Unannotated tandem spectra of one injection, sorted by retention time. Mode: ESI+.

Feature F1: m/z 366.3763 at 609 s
x = [83.0880, 88.0773, 102.0929, 284.2964, 285.3011, 366.3742]
i = [0.024, 0.022, 0.031, 1.000, 0.178, 0.260]

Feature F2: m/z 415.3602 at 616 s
x = [123.0809, 135.0825, 150.0719, 151.0769, 152.0801, 177.0916, 178.0968, 191.1074, 192.1120, 205.1234]
i = [0.051, 0.042, 0.037, 1.000, 0.086, 0.223, 0.035, 0.181, 0.036, 0.083]

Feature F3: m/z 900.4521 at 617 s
x = [104.1082, 288.9774, 303.9887, 305.9822, 306.9830, 307.9881, 573.4577, 595.4695, 898.4586, 900.4490]
i = [0.063, 0.030, 0.046, 1.000, 0.132, 0.033, 0.033, 0.034, 0.034, 0.595]

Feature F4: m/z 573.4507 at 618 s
x = [280.2633, 298.2800, 317.2083, 552.5010, 553.5140, 573.4527]
i = [0.070, 0.080, 0.093, 0.050, 0.056, 1.000]

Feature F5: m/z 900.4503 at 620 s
x = [146.9842, 289.9869, 305.9831, 306.9820, 307.9805, 595.4750, 615.4487, 631.4434, 798.5169, 900.4474]
i = [0.040, 0.042, 1.000, 0.168, 0.036, 0.057, 0.032, 0.044, 0.050, 0.498]

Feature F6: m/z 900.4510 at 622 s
x = [104.1087, 303.9911, 305.9823, 306.9825, 307.9833, 595.4810, 755.4315, 898.4424, 900.4498]
i = [0.085, 0.064, 1.000, 0.148, 0.037, 0.033, 0.033, 0.040, 0.582]

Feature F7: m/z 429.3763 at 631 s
x = [149.0970, 163.1154, 165.0931, 166.0934, 177.0927, 191.1088, 205.1244, 219.1409, 233.1554, 429.3762]
i = [0.133, 0.179, 1.000, 0.100, 0.193, 0.190, 0.186, 0.095, 0.127, 0.161]

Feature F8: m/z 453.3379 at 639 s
x = [187.0385, 188.0419, 205.0484, 453.3375]
i = [1.000, 0.107, 0.044, 0.120]

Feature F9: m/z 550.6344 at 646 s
x = [298.3496, 299.3489, 550.6320]
i = [0.035, 0.014, 1.000]

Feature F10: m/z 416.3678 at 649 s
x = [123.0812, 150.0690, 151.0767, 152.0814, 164.0850, 177.0927, 191.1083, 192.1111, 205.1249, 416.3674]
i = [0.029, 0.171, 1.000, 0.144, 0.031, 0.095, 0.164, 0.024, 0.026, 0.232]

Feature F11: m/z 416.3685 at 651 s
x = [123.0826, 150.0693, 151.0764, 152.0816, 164.0852, 177.0912, 191.1082, 192.1115, 205.1249, 416.3672]
i = [0.030, 0.162, 1.000, 0.150, 0.021, 0.071, 0.177, 0.021, 0.024, 0.201]

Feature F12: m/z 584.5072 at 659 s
x = [304.2658, 305.2701, 306.2830, 307.2855, 310.3145, 322.2748, 324.2936, 325.2939, 558.0226]
i = [0.479, 0.130, 1.000, 0.214, 0.032, 0.039, 0.158, 0.049, 0.033]

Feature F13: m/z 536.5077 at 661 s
x = [250.2576, 262.2557, 263.2589, 264.2631, 280.2660, 282.2823, 336.8074, 381.8030, 426.8009, 518.5015]
i = [0.092, 1.000, 0.203, 0.052, 0.211, 0.327, 0.074, 0.102, 0.084, 0.056]

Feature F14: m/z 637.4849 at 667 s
x = [283.2601, 311.3029, 637.4880]
i = [0.023, 0.039, 1.000]

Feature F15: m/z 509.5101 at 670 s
x = [226.2197, 253.2694, 254.2507, 255.2551, 271.2777, 281.2978, 282.2836, 283.2856, 299.3112, 310.3140]
i = [0.192, 0.111, 1.000, 0.187, 0.149, 0.100, 0.883, 0.214, 0.109, 0.225]

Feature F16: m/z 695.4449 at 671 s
x = [80.9493, 82.9453, 311.2978, 637.4863, 638.4919, 639.4835]
i = [0.200, 0.060, 0.043, 1.000, 0.346, 0.081]

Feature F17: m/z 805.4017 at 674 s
x = [357.2418, 637.4860, 638.4904, 639.4939]
i = [0.021, 1.000, 0.482, 0.118]

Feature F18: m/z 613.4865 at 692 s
x = [283.2648, 613.4854]
i = [0.069, 1.000]

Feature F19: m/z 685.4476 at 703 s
x = [627.5035, 685.4438]
i = [0.040, 1.000]

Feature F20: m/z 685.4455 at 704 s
x = [627.4998, 685.4443]
i = [0.005, 1.000]

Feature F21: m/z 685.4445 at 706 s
x = [685.4445]
i = [1.000]

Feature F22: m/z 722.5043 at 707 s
x = [495.2716, 551.3367, 552.3390, 607.3989, 608.4031, 663.4633, 664.4662, 685.4446, 686.4485]
i = [0.079, 0.104, 0.038, 0.114, 0.045, 0.086, 0.031, 1.000, 0.268]

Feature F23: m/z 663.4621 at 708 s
x = [383.1428, 439.2094, 440.2134, 495.2719, 496.2758, 551.3353, 552.3390, 607.3997, 608.4006, 663.4606]
i = [0.072, 0.333, 0.068, 1.000, 0.329, 0.696, 0.229, 0.441, 0.131, 0.187]

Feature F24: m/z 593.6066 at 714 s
x = [309.3313, 310.3151, 311.3163, 312.3186, 327.3409, 328.3488, 593.6025]
i = [0.197, 1.000, 0.240, 0.036, 0.279, 0.081, 0.066]

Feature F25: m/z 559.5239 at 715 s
x = [559.3846, 559.4300, 559.5233]
i = [0.036, 0.033, 1.000]

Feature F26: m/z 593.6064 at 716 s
x = [309.3312, 310.3148, 311.3178, 312.3195, 327.3422, 328.3444, 575.5923, 591.3976, 593.6001]
i = [0.095, 1.000, 0.242, 0.042, 0.280, 0.069, 0.029, 0.034, 0.077]

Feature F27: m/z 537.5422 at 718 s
x = [281.2981, 282.2827, 283.2856, 284.2910, 299.3099, 300.3119, 537.5413]
i = [0.131, 1.000, 0.200, 0.021, 0.234, 0.047, 0.040]

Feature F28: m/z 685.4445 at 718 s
x = [325.2151, 615.5018, 616.5046, 617.5073, 685.4438]
i = [0.024, 1.000, 0.303, 0.071, 0.963]

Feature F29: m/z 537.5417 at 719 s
x = [281.2987, 282.2829, 283.2863, 284.2891, 299.3093, 300.3117, 537.5416]
i = [0.161, 1.000, 0.201, 0.023, 0.200, 0.043, 0.032]

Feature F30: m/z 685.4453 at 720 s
x = [615.5029, 616.5062, 617.5133, 685.4432]
i = [0.454, 0.167, 0.033, 1.000]

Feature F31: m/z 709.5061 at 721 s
x = [560.5315, 641.5207, 642.5228, 643.5294, 644.5189]
i = [0.036, 1.000, 0.479, 0.138, 0.042]

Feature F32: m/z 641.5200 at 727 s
x = [283.2638, 638.6187, 641.5201]
i = [0.050, 0.047, 1.000]

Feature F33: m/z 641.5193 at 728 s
x = [283.2637, 311.2970, 638.6111, 641.5209]
i = [0.073, 0.119, 0.054, 1.000]

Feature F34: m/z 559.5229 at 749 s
x = [559.3839, 559.5238]
i = [0.045, 1.000]

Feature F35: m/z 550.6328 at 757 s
x = [298.3521, 550.6329]
i = [0.020, 1.000]

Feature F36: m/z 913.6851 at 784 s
x = [317.2109, 319.2270, 595.4760, 617.4559, 633.4471, 635.4686, 636.4721, 911.6750, 913.6924]
i = [0.020, 0.058, 0.016, 0.026, 0.023, 0.077, 0.042, 0.080, 1.000]

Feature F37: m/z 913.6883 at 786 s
x = [319.2264, 335.2551, 595.4809, 635.4631, 636.4616, 913.6914]
i = [0.072, 0.033, 0.034, 0.106, 0.046, 1.000]

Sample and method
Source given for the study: food metagenome
Instrument: maXis
Preparation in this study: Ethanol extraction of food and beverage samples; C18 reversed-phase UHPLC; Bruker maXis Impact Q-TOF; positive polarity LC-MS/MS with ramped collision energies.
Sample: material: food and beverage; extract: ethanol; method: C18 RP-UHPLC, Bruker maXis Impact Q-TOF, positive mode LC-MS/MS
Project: Global Foodomics dataset 3500
